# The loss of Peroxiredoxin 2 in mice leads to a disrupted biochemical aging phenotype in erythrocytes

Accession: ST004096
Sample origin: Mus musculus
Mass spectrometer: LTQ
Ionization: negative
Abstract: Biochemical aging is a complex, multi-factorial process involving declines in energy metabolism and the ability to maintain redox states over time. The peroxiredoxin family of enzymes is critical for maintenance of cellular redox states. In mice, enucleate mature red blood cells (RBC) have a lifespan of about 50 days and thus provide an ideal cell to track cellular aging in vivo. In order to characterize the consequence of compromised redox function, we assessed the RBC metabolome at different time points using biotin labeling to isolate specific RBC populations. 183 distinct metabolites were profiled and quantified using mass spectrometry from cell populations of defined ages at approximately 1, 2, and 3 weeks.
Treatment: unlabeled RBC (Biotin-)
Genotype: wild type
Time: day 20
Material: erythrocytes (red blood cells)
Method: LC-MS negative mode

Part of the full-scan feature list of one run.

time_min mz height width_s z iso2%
0.69 189.0 2.6e4 2 - -
0.69 504.9 2.6e4 3 - -
0.69 643.3 2.3e4 3 - -
0.69 707.4 2.2e4 4 - -
0.69 545.8 2.1e4 4 - -
0.69 607.6 2.1e4 3 - -
0.69 639.9 2.1e4 5 - -
0.69 566.3 2.0e4 5 - -
0.69 667.7 2.0e4 3 - -
0.69 537.7 2.0e4 4 - -
0.69 609.5 1.9e4 4 - -
0.69 550.4 1.9e4 4 - -
0.69 630.4 1.8e4 5 - -
0.69 478.7 1.8e4 5 - -
0.69 620.4 1.8e4 5 - -
0.69 663.9 1.8e4 4 - -
0.69 608.5 1.8e4 3 - -
0.69 687.2 1.7e4 2 - -
0.69 646.5 1.7e4 2 - -
0.69 147.1 1.7e4 5 - -
0.69 638.0 1.7e4 3 - -
0.69 474.6 1.7e4 4 - -
0.69 343.9 1.7e4 3 - -
0.69 666.1 1.7e4 3 - -
0.69 703.7 1.7e4 3 - -
0.69 552.6 1.6e4 5 - -
0.69 548.4 1.6e4 4 - -
0.69 792.1 1.6e4 2 - -
0.69 675.1 1.6e4 5 - -
0.69 495.7 1.6e4 4 - -
0.69 446.8 1.6e4 5 - -
0.69 636.9 1.5e4 4 - -
0.70 353.8 4.1e4 3 - -
0.70 469.6 3.9e4 4 - -
0.70 179.0 3.9e4 2 - -
0.70 453.7 3.4e4 4 - -
0.70 616.7 3.1e4 3 - -
0.70 678.5 2.9e4 3 - -
0.70 221.2 2.8e4 2 - -
0.70 434.0 2.6e4 3 - -
0.70 565.0 2.5e4 6 - -
0.70 122.1 2.2e4 4 - -
0.70 793.5 2.2e4 2 1 -
0.70 575.4 2.1e4 4 - -
0.70 407.8 2.1e4 4 - -
0.70 571.6 2.0e4 5 - -
0.70 834.7 2.0e4 2 1 -
0.70 555.6 2.0e4 5 - -
0.70 323.9 2.0e4 3 - -
0.70 569.6 1.9e4 5 - -
0.70 661.3 1.9e4 3 - -
0.70 149.1 1.9e4 9 - -
0.70 553.5 1.9e4 6 - -
0.70 554.8 1.8e4 4 - -
0.70 599.0 1.8e4 4 - -
0.70 771.7 1.8e4 3 - -
0.70 591.7 1.8e4 4 - -
0.70 589.7 1.8e4 3 - -
0.70 576.5 1.7e4 5 - -
0.70 413.8 1.7e4 3 - -
0.70 753.3 1.6e4 3 - -
0.70 823.3 1.6e4 3 - -
0.70 839.1 1.6e4 3 - -
0.70 313.8 1.5e4 3 - -
0.71 186.1 1.1e6 3 1 4
0.71 150.9 3.5e5 3 1 3
0.71 185.3 2.3e5 3 - -
0.71 269.9 2.0e5 3 1 7
0.71 232.1 1.8e5 3 1 7
0.71 222.1 1.3e5 2 1 -
0.71 373.0 1.1e5 2 - -
0.71 276.1 7.3e4 2 1 -
0.71 411.0 6.8e4 3 - -
0.71 231.1 5.0e4 3 - -
0.71 372.1 4.7e4 3 - -
0.71 106.4 3.5e4 3 - -
0.71 268.0 3.4e4 4 - -
0.71 229.9 3.2e4 3 - -
0.71 298.0 3.0e4 3 - -
0.71 594.6 2.8e4 4 1 -
0.71 409.9 2.6e4 4 - -
0.71 600.0 2.4e4 4 - -
0.71 721.5 2.3e4 4 1 -
0.71 456.8 2.3e4 4 - -
0.71 631.6 2.2e4 4 - -
0.71 275.3 2.2e4 2 - -
0.71 105.2 2.0e4 191 - -
0.71 287.0 2.0e4 3 - -
0.71 657.9 1.9e4 5 - -
0.71 572.1 1.9e4 4 - -
0.71 167.2 1.9e4 6 - -
0.71 842.8 1.9e4 3 - -
0.71 709.3 1.8e4 3 - -
0.71 183.2 1.8e4 4 - -
0.71 253.2 1.8e4 3 - -
0.71 368.8 1.7e4 5 - -
0.71 751.8 1.6e4 4 - -
0.71 702.8 1.6e4 3 - -
0.71 804.9 1.6e4 4 - -
0.71 724.2 1.5e4 2 - -
0.72 224.1 4.8e4 2 1 24
0.72 269.1 4.8e4 3 - -
0.72 307.9 4.7e4 4 - -
0.72 285.3 4.6e4 4 - -
0.72 395.1 4.5e4 3 1 -
0.72 219.0 4.1e4 4 - -
0.72 369.8 3.7e4 4 1 -
0.72 291.8 3.5e4 3 - -
0.72 124.1 3.5e4 5 - -
0.72 184.2 3.1e4 4 - -
0.72 252.0 2.9e4 4 - -
0.72 510.6 2.7e4 3 - -
0.72 391.8 2.7e4 3 - -
0.72 454.8 2.4e4 5 1 -
0.72 680.8 2.4e4 2 - -
0.72 635.8 2.4e4 3 - -
0.72 385.8 2.3e4 3 - -
0.72 282.9 2.3e4 3 - -
0.72 429.7 2.1e4 6 - -
0.72 556.6 2.0e4 3 1 -
0.72 824.6 2.0e4 2 - -
0.72 493.6 1.8e4 5 - -
0.72 254.1 1.8e4 3 - -
0.72 330.0 1.7e4 3 - -
0.72 292.0 3.2e4 3 - -
0.72 494.9 2.1e4 3 - -
0.72 602.4 1.9e4 5 - -
0.72 513.7 1.8e4 2 - -
0.72 700.9 1.8e4 1 - -
0.72 619.8 1.8e4 4 - -
0.72 245.9 1.8e4 5 - -
0.72 471.9 1.7e4 5 - -
0.72 668.9 1.6e4 4 - -
0.72 674.5 1.6e4 2 - -
0.72 413.0 1.6e4 5 - -
0.72 737.5 1.5e4 3 - -
0.73 285.9 9.6e4 3 - -
0.73 598.1 2.3e4 3 - -
0.73 490.9 2.2e4 3 - -
0.73 593.5 1.8e4 5 - -
0.73 685.6 1.8e4 1 - -
0.73 128.1 1.7e4 2 - -
0.73 288.0 1.6e4 3 - -
0.73 511.1 1.6e4 3 - -
0.73 449.0 1.6e4 3 - -
0.74 282.6 2.0e4 4 - -
0.74 485.3 1.7e4 2 - -
0.74 344.1 4.0e4 4 - -
0.76 328.2 3.5e4 3 1 -
0.76 306.1 1.9e5 3 1 -
0.77 346.1 5.1e4 3 - -
0.77 355.1 4.2e4 3 1 -
0.77 173.1 3.8e4 3 - -
0.77 130.1 2.2e4 3 - -
0.77 354.2 1.9e4 2 - -
0.79 207.9 1.8e4 3 1 19
0.82 228.0 1.2e5 3 - -
0.82 227.3 2.2e4 3 - -
0.83 113.1 2.7e4 3 - -
0.95 263.8 4.0e4 2 1 3
1.11 151.1 3.8e5 3 1 5
1.11 196.9 1.9e4 3 1 -
1.12 302.9 1.7e4 2 1 13
1.19 455.0 5.5e4 2 1 10
1.21 107.0 1.1e5 122 - -
1.21 135.1 5.0e4 2 - -
1.28 168.0 7.9e4 3 1 -
1.32 661.9 4.6e5 1 1 6
1.39 218.1 5.1e4 2 1 -
1.41 133.2 8.5e5 2 1 -
1.41 194.8 2.8e4 2 1 -
1.42 178.9 3.7e4 2 1 -
1.44 224.1 1.7e4 2 1 -
1.51 267.1 1.8e4 2 1 -
1.52 138.1 6.0e4 2 - -
1.58 122.4 1.6e4 6 - -
1.64 121.1 4.2e4 38 - -
1.79 435.1 6.8e4 2 1 9
1.84 193.1 1.6e4 2 - -
1.89 240.1 3.5e4 2 1 -
1.89 435.0 4.2e4 2 1 6
1.90 172.2 6.4e5 2 1 1
1.90 217.9 2.3e4 2 1 -
1.90 345.0 1.9e4 2 1 -
1.91 171.4 6.6e4 2 - -
2.14 208.1 1.7e6 2 1 2
2.14 416.4 7.9e4 3 - -
2.14 253.3 3.1e4 2 - -
2.15 417.1 2.4e5 2 1 5
2.15 207.3 1.9e5 2 - -
2.15 254.0 8.0e4 2 - -
2.15 625.7 5.2e4 2 1 9
2.20 359.1 2.3e4 2 1 4
2.66 123.0 7.6e4 44 - -
2.86 213.0 6.2e4 2 - -
2.86 274.8 4.6e4 2 1 -
2.90 398.8 1.0e5 2 1 21
2.90 243.8 6.7e4 2 1 -
2.90 245.8 2.6e4 2 1 -
2.90 259.0 2.1e4 2 - -
2.90 261.7 1.9e4 2 1 -
2.91 198.1 2.5e6 2 1 -
2.91 200.1 7.8e5 2 1 1
2.91 396.7 1.8e5 2 1 -
2.91 259.7 4.5e4 2 1 -
2.91 419.1 1.7e4 3 1 -
3.08 226.1 2.2e4 2 - -
3.13 462.2 1.5e4 2 1 9
3.14 242.0 4.3e5 2 1 -
3.14 244.0 4.0e5 2 1 1
3.14 486.6 5.1e4 2 - -
3.14 488.6 2.4e4 2 1 5
3.14 484.7 2.2e4 2 - -
3.16 122.4 1.5e4 4 - -
3.59 317.6 1.7e4 120 - -
3.65 143.2 3.8e4 3 - -
3.81 281.2 3.8e4 3 1 -
3.94 150.1 1.6e4 5 - -
4.04 158.3 3.7e6 2 1 1
4.04 157.5 8.2e5 2 - -
4.04 204.1 3.4e4 2 1 11
4.04 314.8 2.2e4 2 - -
4.05 156.4 6.0e4 2 - -
4.09 143.2 9.1e4 2 1 -
4.09 664.3 2.4e4 2 1 19
4.26 253.2 1.7e4 2 - -
4.37 512.2 1.4e5 2 1 8
4.37 534.2 1.6e4 2 1 12
4.37 229.1 2.5e4 4 1 -
4.46 347.9 2.8e4 2 1 -
4.55 211.1 3.1e4 2 1 -
4.60 157.2 1.0e5 2 - -
4.64 293.1 1.7e5 2 1 4
4.68 243.2 3.3e5 2 1 2
4.69 122.4 1.8e4 38 - -
4.70 106.4 3.1e4 11 - -
4.72 375.0 1.9e4 3 1 -
4.73 305.1 4.7e4 2 1 4
4.79 424.9 7.8e4 2 - -
4.80 362.9 3.4e4 2 - -
4.81 311.2 2.6e4 2 - -
4.85 313.2 3.2e4 2 1 11
4.92 190.3 7.5e6 2 1 1
4.92 189.6 2.2e6 2 - -
4.92 236.1 8.0e4 2 1 -
4.92 381.1 4.4e4 2 1 8
4.92 380.3 2.3e4 2 - -
4.92 251.0 1.8e4 2 - -
4.93 188.5 1.8e5 2 - -
4.93 187.4 2.7e4 2 - -
4.93 235.2 2.1e4 2 - -
4.93 257.3 2.1e4 2 1 -
4.95 171.2 6.1e4 3 - -
5.00 645.1 2.3e4 3 1 12
5.01 339.2 2.8e4 2 1 -
5.02 474.7 7.1e4 2 1 -
5.02 412.9 3.4e4 2 1 -
5.05 257.2 2.2e4 3 1 -
5.06 211.1 2.4e4 2 - -
5.06 447.1 2.0e4 2 1 29
5.07 279.2 7.8e4 2 1 -
5.07 271.2 5.7e4 2 1 -
5.07 340.6 4.8e4 3 - -
5.07 316.3 2.0e4 4 - -
5.08 339.2 8.0e4 2 - -
5.11 377.8 3.2e4 2 - -
5.11 330.7 2.4e4 2 - -
5.12 277.1 6.5e5 2 1 -
5.12 338.8 2.3e5 2 - -
5.12 341.2 1.7e4 5 1 -
5.13 194.1 4.2e4 2 1 -
5.13 818.1 2.2e4 20 - -
5.13 353.3 1.7e4 2 1 -
5.14 249.2 2.8e5 2 1 4
5.14 310.9 2.0e5 2 1 -
5.14 310.3 7.2e4 3 - -
5.14 149.2 5.2e4 2 - -
5.14 300.9 1.7e4 4 - -
5.15 742.2 5.6e4 2 1 16
5.15 263.2 2.1e4 2 1 -
5.15 370.8 1.6e4 2 - -
5.16 362.9 3.2e4 2 - -
5.16 301.1 1.6e4 4 - -
5.17 367.2 6.5e4 3 1 -
5.17 378.6 2.8e4 2 - -
5.17 266.4 1.6e4 2 - -
5.17 726.2 1.5e4 2 1 20
5.18 290.1 1.8e4 2 - -
5.18 379.3 1.6e4 3 1 -
5.20 402.2 3.6e4 2 - -
5.20 463.6 3.4e4 3 - -
5.20 305.3 1.7e4 2 1 -
5.21 381.3 2.8e5 3 1 5
5.21 222.4 2.4e4 2 - -
5.21 398.3 1.9e4 2 - -
5.21 831.9 1.6e4 4 - -
5.22 199.2 3.7e5 2 1 4
5.22 135.1 1.7e4 66 - -
5.22 330.6 2.5e4 6 - -
5.22 367.3 2.0e4 2 - -
5.23 359.2 2.4e4 2 - -
5.24 646.1 8.4e4 2 1 12
5.24 632.1 1.6e4 2 1 -
5.25 760.3 1.6e4 3 1 -
5.25 456.5 3.2e5 2 1 5
5.25 412.9 1.0e5 3 1 -
5.25 395.3 4.0e4 3 1 -
5.25 453.2 3.3e4 2 - -
5.25 444.3 2.7e4 3 - -
5.25 454.4 2.2e4 2 - -
5.25 443.4 2.1e4 1 - -
5.25 412.2 2.1e4 2 - -
5.25 326.3 2.0e4 3 - -
5.26 455.4 7.1e4 2 - -
5.26 357.1 3.3e4 3 1 -
5.26 397.3 2.6e4 2 - -
5.26 417.2 2.2e4 4 - -
5.26 326.6 1.9e4 5 - -
5.26 474.2 1.7e4 3 - -
5.26 464.3 1.5e4 2 1 -
5.27 297.3 9.9e4 4 1 -
5.27 296.3 6.5e4 2 - -
5.27 358.8 4.1e4 4 - -
5.27 265.2 2.9e4 3 - -
5.27 418.3 2.6e4 2 - -
5.27 791.8 1.8e4 3 - -
5.27 225.2 5.1e4 2 1 -
5.27 250.4 3.3e4 2 - -
5.28 441.4 2.3e4 2 - -
5.28 339.3 1.6e4 2 - -
5.29 213.3 3.2e7 2 1 1
5.29 426.9 1.7e6 2 1 7
5.29 258.9 4.3e5 2 1 -
5.29 426.1 2.8e5 2 - -
5.29 258.3 7.0e4 3 - -
5.29 328.2 5.1e4 2 - -
5.29 175.1 3.0e4 11 - -
5.29 532.3 2.5e4 2 - -
5.29 274.5 2.5e4 2 - -
5.29 272.9 2.3e4 2 - -
5.29 520.5 2.0e4 3 - -
5.29 776.1 2.0e4 1 - -
5.29 458.9 1.8e4 2 - -
5.29 161.1 1.7e4 8 - -
5.29 411.7 1.6e4 3 - -
5.29 389.6 1.6e4 4 - -
5.29 378.4 1.6e4 2 - -
5.29 128.1 1.6e4 2 - -
5.30 310.3 6.2e4 2 - -
5.30 106.1 2.7e4 9 - -
5.30 286.6 2.4e4 3 - -
5.30 232.4 2.3e4 3 - -
5.30 431.1 2.0e4 2 1 -
5.30 361.2 1.9e4 3 - -
5.30 316.5 1.7e4 3 - -
5.30 819.5 1.6e4 11 - -
5.30 338.8 1.9e5 2 1 -
5.30 277.2 1.7e5 3 1 -
5.30 299.3 1.2e5 2 1 -
5.30 384.8 5.7e4 2 - -
5.30 387.1 2.4e4 5 - -
5.30 267.2 2.1e4 2 - -
5.30 439.4 2.0e4 3 1 -
5.31 399.1 4.5e4 2 1 24
5.31 460.7 3.4e4 2 1 -
5.31 547.6 2.0e4 1 - -
5.31 360.3 1.8e4 4 - -
5.31 517.4 1.6e4 4 - -
5.32 409.4 7.9e4 2 1 19
5.32 275.2 2.0e4 4 - -
5.32 309.3 1.5e4 3 - -
5.32 385.2 1.4e5 1 - -
5.32 372.8 6.1e4 4 1 -
5.32 233.2 1.7e4 4 - -
5.33 311.2 1.8e5 2 1 10
5.33 324.3 5.1e4 1 - -
5.34 421.3 1.1e5 2 1 -
5.34 507.2 8.9e4 2 - -
5.34 423.4 4.4e4 2 1 -
5.34 468.1 4.2e4 2 - -
5.34 372.5 3.6e4 5 - -
5.34 506.1 3.1e4 2 - -
5.34 512.4 3.0e4 2 - -
5.35 254.4 1.4e7 2 1 2
5.35 253.5 4.1e6 2 - -
5.35 252.6 9.3e5 2 - -
5.35 509.3 4.4e5 2 1 -
5.35 508.4 2.7e5 2 - -
5.35 251.5 1.6e5 2 - -
5.35 300.1 1.5e5 2 - -
5.35 299.3 8.1e4 2 - -
5.35 250.4 5.5e4 2 - -
5.35 321.3 3.7e4 2 - -
5.35 482.4 3.0e4 2 - -
5.35 239.3 3.0e4 3 - -
5.35 481.3 2.4e4 2 - -
5.35 338.4 2.2e4 3 - -
5.35 314.2 1.6e4 3 - -
5.35 291.3 1.4e5 3 1 -
5.35 249.4 1.8e4 4 - -
